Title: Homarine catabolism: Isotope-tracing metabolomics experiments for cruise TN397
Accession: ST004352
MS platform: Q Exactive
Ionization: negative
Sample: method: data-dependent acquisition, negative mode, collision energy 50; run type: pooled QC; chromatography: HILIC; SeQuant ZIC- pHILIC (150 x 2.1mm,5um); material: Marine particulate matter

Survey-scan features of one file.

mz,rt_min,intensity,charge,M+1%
76.951,0.03,2.6e5,-,-
211.912,0.03,9.3e4,-,-
77.023,0.04,1.6e5,-,-
112.003,0.06,4.3e5,-,-
111.008,0.06,1.7e5,-,-
142.014,0.06,8.6e4,-,-
103.003,0.07,4.8e5,-,-
95.979,0.07,4.8e5,-,-
87.019,0.07,4.6e5,-,-
138.030,0.07,4.5e5,-,-
110.024,0.07,4.5e5,-,-
87.044,0.07,4.5e5,-,-
134.960,0.07,4.4e5,-,-
101.023,0.07,4.0e5,-,-
130.014,0.07,3.8e5,-,-
129.030,0.07,3.4e5,-,-
128.034,0.07,3.1e5,-,-
191.975,0.07,3.1e5,-,-
112.039,0.07,3.0e5,-,-
102.019,0.07,3.0e5,-,-
99.988,0.07,2.8e5,-,-
115.039,0.07,2.7e5,-,-
99.008,0.07,2.5e5,-,-
126.019,0.07,2.5e5,-,-
174.941,0.07,2.4e5,-,-
115.014,0.07,2.4e5,-,-
127.014,0.07,2.3e5,-,-
116.034,0.07,2.0e5,-,-
190.918,0.07,2.0e5,-,-
103.014,0.07,1.9e5,-,-
154.061,0.07,1.7e5,-,-
89.023,0.07,1.7e5,-,-
112.014,0.07,1.6e5,-,-
182.057,0.07,1.4e5,-,-
128.967,0.07,1.4e5,-,-
129.055,0.07,1.4e5,-,-
143.045,0.07,1.4e5,-,-
142.050,0.07,1.1e5,-,-
109.999,0.07,1.1e5,-,-
129.018,0.07,1.0e5,-,-
105.957,0.07,1.0e5,-,-
100.998,0.07,9.3e4,-,-
128.009,0.07,8.3e4,-,-
126.055,0.07,7.7e4,-,-
164.895,0.08,4.7e5,-,-
140.046,0.08,4.5e5,-,-
111.055,0.08,4.5e5,-,-
67.029,0.08,4.0e5,-,-
127.050,0.08,4.0e5,-,-
166.061,0.08,4.0e5,-,-
150.950,0.08,3.7e5,-,-
96.056,0.08,3.7e5,-,-
88.987,0.08,3.5e5,-,-
175.062,0.08,3.5e5,-,-
61.001,0.08,3.4e5,-,-
98.955,0.08,3.2e5,-,-
161.046,0.08,3.0e5,-,-
84.019,0.08,3.0e5,-,-
101.035,0.08,3.0e5,-,-
151.050,0.08,2.8e5,-,-
62.984,0.08,2.7e5,-,-
85.040,0.08,2.7e5,-,-
126.030,0.08,2.4e5,-,-
137.940,0.08,2.3e5,-,-
103.983,0.08,2.3e5,-,-
187.062,0.08,2.2e5,-,-
104.024,0.08,2.1e5,-,-
173.046,0.08,2.0e5,-,-
176.046,0.08,1.9e5,-,-
164.939,0.08,1.8e5,-,-
132.019,0.08,1.7e5,-,-
180.041,0.08,1.7e5,-,-
106.016,0.08,1.7e5,-,-
137.046,0.08,1.6e5,-,-
141.984,0.08,1.6e5,-,-
111.988,0.08,1.5e5,-,-
167.046,0.08,1.5e5,-,-
177.041,0.08,1.4e5,-,-
193.073,0.08,1.4e5,-,-
80.000,0.08,1.2e5,-,-
84.044,0.08,1.2e5,-,-
165.041,0.08,1.0e5,-,-
61.036,0.08,9.4e4,-,-
80.024,0.08,8.1e4,-,-
138.913,0.08,7.9e4,-,-
167.057,0.08,7.5e4,-,-
118.040,0.09,4.8e5,-,-
163.062,0.09,4.8e5,-,-
123.055,0.09,4.5e5,1,10
89.013,0.09,3.6e5,-,-
116.024,0.09,3.4e5,-,-
150.066,0.09,3.3e5,-,-
149.046,0.09,3.2e5,-,-
162.067,0.09,2.9e5,-,-
189.078,0.09,1.9e5,-,-
79.029,0.09,1.9e5,-,-
135.055,0.09,1.9e5,-,-
140.965,0.09,1.4e5,-,-
202.073,0.09,1.3e5,-,-
100.985,0.09,1.2e5,-,-
190.073,0.09,1.1e5,-,-
94.040,0.09,1.1e5,-,-
174.067,0.09,1.0e5,-,-
119.035,0.09,1.0e5,-,-
216.089,0.09,9.6e4,-,-
201.078,0.09,9.0e4,-,-
218.068,0.09,8.3e4,-,-
142.040,0.09,8.1e4,-,-
199.062,0.09,8.1e4,-,-
131.991,0.09,7.4e4,-,-
121.029,0.11,1.1e5,-,-
146.965,0.11,9.9e4,-,-
167.931,0.12,8.2e4,-,-
61.002,0.12,1.3e5,-,-
257.939,0.12,7.8e4,-,-
114.935,0.13,1.9e5,-,-
230.915,0.13,8.8e4,-,-
337.907,0.13,7.8e4,-,-
61.961,0.14,2.5e5,-,-
116.933,0.14,1.2e5,-,-
61.962,0.15,3.2e5,-,-
62.013,0.15,2.5e5,-,-
249.178,0.15,8.9e4,-,-
104.024,0.16,1.3e5,-,-
105.982,0.16,1.1e5,-,-
94.004,0.16,9.2e4,-,-
116.933,0.16,1.3e5,-,-
128.034,0.16,8.6e4,-,-
61.998,0.18,7.7e4,-,-
81.045,0.19,5.3e5,-,-
133.051,0.21,5.1e5,-,-
110.043,0.21,9.6e4,-,-
116.927,0.24,2.4e5,-,-
61.016,0.25,3.9e5,-,-
62.012,0.25,1.3e5,-,-
105.983,0.25,8.2e4,-,-
106.097,0.25,7.4e4,-,-
114.935,0.25,2.3e5,-,-
61.961,0.25,1.9e5,-,-
248.767,0.25,1.0e5,-,-
61.017,0.26,5.2e5,-,-
61.001,0.28,2.4e5,-,-
61.962,0.28,1.0e5,-,-
61.115,0.30,1.8e5,-,-
116.927,0.31,2.4e5,-,-
136.051,0.32,5.2e5,1,7
122.035,0.32,5.1e5,-,-
95.024,0.32,4.8e5,1,5
97.040,0.32,3.7e5,-,-
108.056,0.32,3.4e5,-,-
138.066,0.32,3.0e5,-,-
85.998,0.32,2.7e5,-,-
135.067,0.32,2.4e5,-,-
134.071,0.32,2.3e5,-,-
148.062,0.32,1.8e5,-,-
202.073,0.32,1.5e5,-,-
123.067,0.32,1.4e5,-,-
112.051,0.32,1.4e5,-,-
173.046,0.32,1.2e5,-,-
152.046,0.32,1.1e5,-,-
135.030,0.32,1.1e5,-,-
184.062,0.32,9.9e4,-,-
108.039,0.32,9.9e4,-,-
137.046,0.32,9.3e4,-,-
149.082,0.32,8.8e4,-,-
80.024,0.32,8.3e4,-,-
146.046,0.32,7.3e4,-,-
149.046,0.32,1.9e5,-,-
200.094,0.32,8.9e4,-,-
85.028,0.34,2.9e5,-,-
114.935,0.34,2.3e5,-,-
61.001,0.34,1.9e5,-,-
61.036,0.34,8.6e4,-,-
115.029,0.35,8.2e4,-,-
94.964,0.35,5.3e5,-,-
61.961,0.36,7.4e4,-,-
61.017,0.37,5.1e5,-,-
73.016,0.37,9.3e4,-,-
95.024,0.37,4.0e5,-,-
123.055,0.37,3.9e5,-,-
198.078,0.37,1.2e5,-,-
120.019,0.37,9.0e4,-,-
110.043,0.37,8.6e4,-,-
93.033,0.38,2.0e5,-,-
137.940,0.38,2.3e5,-,-
82.029,0.40,3.9e5,-,-
122.035,0.40,2.9e5,-,-
61.017,0.42,4.0e5,-,-
61.002,0.43,9.3e4,-,-
122.035,0.45,2.8e5,-,-
98.966,0.49,3.3e5,-,-
88.039,0.51,2.1e5,-,-
61.017,0.51,1.5e5,-,-
61.996,0.52,2.6e5,-,-
98.966,0.52,3.3e5,-,-
61.001,0.53,2.0e5,-,-
82.029,0.53,3.9e5,-,-
61.017,0.56,5.1e5,-,-
98.966,0.56,3.1e5,-,-
136.051,0.56,4.7e5,-,-
